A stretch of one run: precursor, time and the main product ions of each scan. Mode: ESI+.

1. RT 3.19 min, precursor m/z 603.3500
**MEDIUM (4 to 15%)** 422.2245	381.2348	585.3343	204.1041	382.2373	236.1278	390.0839	378.2434	429.0288	314.1818	374.3013	142.9524	512.2984	559.3652	156.0732	175.1499	427.2320	433.0716	225.1765	396.2478	601.5198	266.1705
**STRONG (15 to 50%)** 288.1613	511.3003	330.1724	172.0706	411.2059
**VERY STRONG (over 50%)** 380.2294

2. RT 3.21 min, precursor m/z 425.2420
**WEAK (up to 4%)** 126.0956	367.8361	149.0607	128.0644	321.1165	271.1357	350.8200	362.0951	147.0536	227.1331	298.1985	163.0424	331.8211	363.2397
**MEDIUM (4 to 15%)** 163.0778	313.1852	164.0854	260.1026	205.0886	329.1734	150.9894	217.1233	164.9611	407.2187
**STRONG (15 to 50%)** 259.1415	300.1744
**VERY STRONG (over 50%)** 425.2405	259.1037

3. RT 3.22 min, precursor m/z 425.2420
**WEAK (up to 4%)** 217.1253	313.1873	301.1856	330.1941	408.2350	347.8194	136.0560	177.0953	206.0923	231.1041	241.0898	285.1909	260.1334	205.1249	137.0629	178.0974	265.9909	119.0934	163.0794	329.1840
**MEDIUM (4 to 15%)** 259.1370	205.0902	260.1067	231.1397	300.1737	149.0599
**VERY STRONG (over 50%)** 425.2391	259.1013

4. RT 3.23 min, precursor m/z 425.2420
**WEAK (up to 4%)** 163.0795	163.0455	314.1853	122.0378	69.0729	226.0969	231.1150	149.0613	188.1149	231.1408	245.1707	349.8140	121.0672	297.2088	242.1004	260.1560	147.0479	407.2585	150.0614
**MEDIUM (4 to 15%)** 205.0932	313.1914	300.1739	260.1064	231.0908	217.1248	259.1463
**VERY STRONG (over 50%)** 425.2401	259.1017

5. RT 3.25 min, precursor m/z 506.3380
**WEAK (up to 4%)** 124.0332	173.1025	182.1184	155.0884	171.9628	135.0473	291.0672	239.1587	393.2542	407.1010	143.0850
**MEDIUM (4 to 15%)** 308.1239	408.7843	405.2024	365.2649	249.0887	248.1106	157.1072	247.1482	423.8040	93.0774	81.0782	249.0307	333.1949	142.0741	252.9677
**STRONG (15 to 50%)** 137.0731
**VERY STRONG (over 50%)** 506.3340

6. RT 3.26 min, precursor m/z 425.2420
**WEAK (up to 4%)** 348.8231	300.1842	144.0723	279.0109	177.0998	178.1001	273.1215	149.0663	175.0987	206.9978	321.0688	273.1499	191.0762	95.0889	155.0953
**MEDIUM (4 to 15%)** 260.1028	259.1398	163.0815	313.1840	205.0906	231.1037	365.8156	314.1852	147.0453	231.1348	241.0993
**VERY STRONG (over 50%)** 425.2417	259.1023

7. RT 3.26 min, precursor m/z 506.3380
**MEDIUM (4 to 15%)** 125.0704	308.1274	427.8133	156.1939	138.0831	392.2535	365.2584	390.7962	339.1637	309.8789	144.0597	205.1115	361.7712	129.0692	405.2963	408.8093	446.8226	152.0348	374.2524	463.3359	132.0625	149.0999	191.0826	393.2670	406.2109
**STRONG (15 to 50%)** 290.1195
**VERY STRONG (over 50%)** 137.0735	506.3340

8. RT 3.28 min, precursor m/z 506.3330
**WEAK (up to 4%)** 273.0862	425.8179	151.0571	467.7425	239.9835	250.1125	392.2644	392.2414	408.7808	109.1092	131.0887	309.1376	331.7593	364.2572	393.2418	152.0359
**MEDIUM (4 to 15%)** 266.1187	207.1188	349.8064	79.0586	402.7739	405.2054	105.0768	232.0913	309.0286
**STRONG (15 to 50%)** 308.1302
**VERY STRONG (over 50%)** 506.3355	137.0753

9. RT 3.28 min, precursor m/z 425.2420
**MEDIUM (4 to 15%)** 301.1797	149.0645	215.9713	124.0579	367.8237	350.8253	300.1774	217.1275	241.1006	362.1033	285.0352	205.9898	260.0972	82.0776	136.1285	107.0576	98.0992	169.0594	190.0917	336.8613	191.1123	206.1043	122.0377	137.0604
**STRONG (15 to 50%)** 313.1835	205.0848
**VERY STRONG (over 50%)** 259.0977	425.2405

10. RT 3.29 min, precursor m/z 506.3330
**WEAK (up to 4%)** 389.0234	279.0796	365.2638	407.7990	364.2636	319.9960	249.0852	425.8010	242.7828	225.7746	429.7862	390.0334	267.1373	170.1653	391.0762	147.0683	138.0742	194.0489	183.0843	245.1130	309.1201	342.0535
**MEDIUM (4 to 15%)** 308.1294	290.1175	392.2427	471.1258
**STRONG (15 to 50%)** 137.0730
**VERY STRONG (over 50%)** 506.3353

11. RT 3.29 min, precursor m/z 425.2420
**MEDIUM (4 to 15%)** 177.0909	321.0654	205.0874	313.2239	100.0741	338.8506	261.0276	321.8775	347.8079	348.8227	149.0584	193.0444	131.0553	207.1120	245.1518	277.0609	409.2441	98.0102	273.1120	275.0867	79.0520
**STRONG (15 to 50%)** 141.0645	407.2409	313.1913	305.7959	300.1811	217.1239
**VERY STRONG (over 50%)** 259.1001

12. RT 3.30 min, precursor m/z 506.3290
**WEAK (up to 4%)** 152.0381	309.1270	365.2444	138.0795	211.0764	248.1099	394.2526	223.1146	218.0879	309.1444	105.0726	311.2907	393.2670	123.0480	365.0356	144.0956	153.1111	290.1374	249.2229	159.0821	113.0755	146.1098	406.8067
**MEDIUM (4 to 15%)** 308.1318	392.2491	364.2644
**STRONG (15 to 50%)** 137.0730
**VERY STRONG (over 50%)** 506.3333

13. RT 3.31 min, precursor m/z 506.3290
**WEAK (up to 4%)** 248.1085	309.1383	488.3131	393.2515	249.0885	292.0995	407.8028	405.2050	182.0936	152.0349	263.0490	153.0226	410.8035	255.1910	471.3115	436.0875	248.1357	250.0717	184.8703	398.2896
**MEDIUM (4 to 15%)** 308.1305	392.2487	290.1162	364.2540	138.0760	266.1128
**STRONG (15 to 50%)** 137.0735
**VERY STRONG (over 50%)** 506.3308

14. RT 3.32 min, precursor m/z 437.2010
**WEAK (up to 4%)** 98.9855	249.0076	290.2511	390.0904	245.1210	167.1092	201.9888	285.8771	316.8483	390.0684	286.3029	359.8447	148.1380	182.1586	305.0938	123.1201	139.0486	145.0718	212.2365	224.1533	241.0943	273.1187
**MEDIUM (4 to 15%)** 299.2634	268.2763	173.0179	303.1266	91.0586
**VERY STRONG (over 50%)** 437.2033

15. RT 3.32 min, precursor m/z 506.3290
**WEAK (up to 4%)** 147.0571	392.2516	248.1087	387.2112	309.1363	194.0488	152.0353	374.2357	393.2604	125.0314	290.1180	488.3440	310.1382	310.2237	153.0182	138.0757	425.8221	447.8099	384.3898	390.7798	95.0928	211.0673	133.0689	249.1090
**MEDIUM (4 to 15%)** 308.1315	364.2560
**STRONG (15 to 50%)** 137.0734
**VERY STRONG (over 50%)** 506.3308

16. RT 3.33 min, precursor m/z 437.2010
**WEAK (up to 4%)** 217.1261	267.0453	83.0914	241.0840	303.1317	389.2291	391.2160	348.2055	133.1006	81.0692	376.2805	182.7781	206.1258	259.1000	401.2871	80.9754	145.1057	240.1397	303.1161	117.0733	119.0934	380.2014	58.0753	86.0646	166.9863
**MEDIUM (4 to 15%)** 299.2670	268.2599
**VERY STRONG (over 50%)** 437.2027

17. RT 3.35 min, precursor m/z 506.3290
**WEAK (up to 4%)** 314.1530	409.2681	290.1118	152.0322	405.2014	425.8093	393.2520	194.0543	345.8531	359.8178	115.0893	290.1401	247.1160	207.1447	266.1022	394.2596	120.0512	210.0750	470.3202	487.1622	488.3451	272.9007	347.1890
**MEDIUM (4 to 15%)** 364.2605	137.1307
**STRONG (15 to 50%)** 137.0742	308.1233
**VERY STRONG (over 50%)** 506.3342

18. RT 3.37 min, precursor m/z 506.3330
**WEAK (up to 4%)** 152.0331	131.0883	93.0730	410.2793	202.8804	425.8070	409.2829	502.0767	268.2740	393.2572	445.0749	444.0735	244.0990	191.0805	211.9267	215.1396	119.0876	250.0575	429.7900	309.1309
**MEDIUM (4 to 15%)** 248.1037	290.1178	405.2318	392.2583	364.2462	308.1288
**VERY STRONG (over 50%)** 506.3326	137.0739

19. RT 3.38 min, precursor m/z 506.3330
**WEAK (up to 4%)** 145.0671	173.0649	219.0940	308.1180	489.3225	314.8124	141.0752	249.1178	321.8128	121.0926	103.0596	155.0968	166.0498	228.1653	308.1521	390.1792	309.1287	266.1247
**MEDIUM (4 to 15%)** 364.2506	392.2507	262.1435	138.0775	293.1934	117.0736	194.0504
**STRONG (15 to 50%)** 290.1151
**VERY STRONG (over 50%)** 506.3332	137.0733

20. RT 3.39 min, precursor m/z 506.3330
**WEAK (up to 4%)** 290.1212	405.2066	392.2899	257.0879	399.2879	173.1351	107.0902	81.0762	288.1356	427.7932	451.4971	93.0767	428.7883	471.3237	131.0840
**MEDIUM (4 to 15%)** 393.2520	138.0792	147.0590	364.2559	365.2535	364.2757	407.7818	308.1125	194.0523	488.3282
**STRONG (15 to 50%)** 308.1339
**VERY STRONG (over 50%)** 506.3324	137.0731

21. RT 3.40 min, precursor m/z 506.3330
**WEAK (up to 4%)** 407.7977	152.0376	290.1135	443.8175	208.8462	369.9048	348.8182	211.0698	166.0802	388.8299	393.2653	167.1167	184.1421	191.0963	374.2394	365.2465	155.0801
**MEDIUM (4 to 15%)** 392.2493	125.0259	266.1177	77.0483	248.1139	137.1292	138.0716
**STRONG (15 to 50%)** 308.1258	364.2543
**VERY STRONG (over 50%)** 506.3340	137.0720

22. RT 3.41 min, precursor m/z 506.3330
**WEAK (up to 4%)** 117.0704	182.2321	135.1045	263.8778	389.7757	483.9254	367.9316	193.1059	316.1697	169.1097	324.9333	159.0847	159.1117	199.1102	266.1207
**MEDIUM (4 to 15%)** 392.2537	308.1259	290.1209	144.0919	273.0592	443.8141	179.0949	364.2632	105.0748	365.2510
**STRONG (15 to 50%)** 405.2142
**VERY STRONG (over 50%)** 506.3350	137.0738

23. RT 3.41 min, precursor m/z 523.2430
**MEDIUM (4 to 15%)** 91.0593	406.2285	141.0194	407.2320	406.2112	361.2244	155.0888	93.0742	162.0290	103.0566	105.0766	115.0590	257.0800	315.0317	145.1019	310.1577	131.0895	142.0842	129.0736	229.0912	183.1212	181.1120	241.0946	146.0635	128.0604	107.0555
**STRONG (15 to 50%)** 421.2451
**VERY STRONG (over 50%)** 405.2193

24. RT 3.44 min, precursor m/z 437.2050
**MEDIUM (4 to 15%)** 303.1342	248.1432	81.0758	232.8400	305.9867	381.8238	168.1182	125.1091	133.0727	238.9379	299.2649	166.1119	231.9898	282.1099	229.1694	84.0859	145.1085	155.0869	208.1929	214.1453	305.8276	127.1570	299.2823	332.3069	366.3318	420.2727
**STRONG (15 to 50%)** 133.1110
**VERY STRONG (over 50%)** 437.2076

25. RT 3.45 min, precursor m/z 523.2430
**WEAK (up to 4%)** 360.7416	406.2196	231.1430	79.0568	209.1390	128.0657	142.0848	191.0914	212.2407	131.0957	287.1514
**MEDIUM (4 to 15%)** 407.2334	117.0746	143.0913	389.2114	91.0568	213.0962	105.0751	129.0740	390.2176	93.0776	109.1061	200.0843	141.0185	167.0923
**STRONG (15 to 50%)** 405.2148	422.2531
**VERY STRONG (over 50%)** 421.2457

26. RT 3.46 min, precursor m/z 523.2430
**WEAK (up to 4%)** 145.0710	135.0445	411.1653	389.2185	131.0891	167.0935	181.1069	231.1363	93.0756	129.0765	223.1188	193.1042	363.2087	214.1039	156.0822	170.1070
**MEDIUM (4 to 15%)** 407.2336	105.0765	91.0572	422.2441	213.0944	241.0924	117.0733	130.0828	143.0937	406.2157
**STRONG (15 to 50%)** 405.2143
**VERY STRONG (over 50%)** 421.2483

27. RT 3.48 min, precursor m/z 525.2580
**WEAK (up to 4%)** 423.2512	206.1150	79.0640	182.1143	363.1912	406.2117	167.0924	479.1174	131.0892	103.0642	115.0597	214.1017	80.0229
**MEDIUM (4 to 15%)** 407.2294	213.0955	181.1068	91.0573	105.0751	93.0775	121.1082	422.9533	241.0898	157.1018	148.0885	143.0904	155.0906
**STRONG (15 to 50%)** 422.2512
**VERY STRONG (over 50%)** 421.2457

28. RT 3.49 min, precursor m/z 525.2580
**WEAK (up to 4%)** 166.0822	408.2374	93.0720	199.1665	406.2223	91.0554	207.1218	208.1036	155.0967	425.8020
**MEDIUM (4 to 15%)** 157.1018	371.1965	129.0757	213.0919	181.1024	141.0747	128.0667	233.1185	239.2663	139.0781	178.0688	363.2043	105.0731	197.1385	127.0070
**STRONG (15 to 50%)** 407.2291	422.2513
**VERY STRONG (over 50%)** 421.2440

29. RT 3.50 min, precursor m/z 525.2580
**WEAK (up to 4%)** 91.0551	134.1069	411.1943	423.2262	148.0806	177.1362	229.0879	155.1254	133.1039	421.3459
**MEDIUM (4 to 15%)** 407.2305	157.1043	169.1018	167.0912	105.0753	181.1095	117.0752	213.0982	168.0980	147.1167	225.1309	122.1146	145.1060	93.0708	337.2380	407.7913
**STRONG (15 to 50%)** 422.2462
**VERY STRONG (over 50%)** 421.2446

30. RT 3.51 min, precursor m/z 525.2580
**MEDIUM (4 to 15%)** 117.0748	407.2311	154.0841	165.0778	91.0564	91.0667	213.0945	153.0842	191.0956	408.2414	133.1033	274.1231	128.0648	227.0723	141.0737	197.1490	193.1130	119.0928	196.1284	149.0997	169.1075	109.1068	231.1488	153.9160	197.1380
**STRONG (15 to 50%)** 422.2516	129.0674
**VERY STRONG (over 50%)** 421.2475
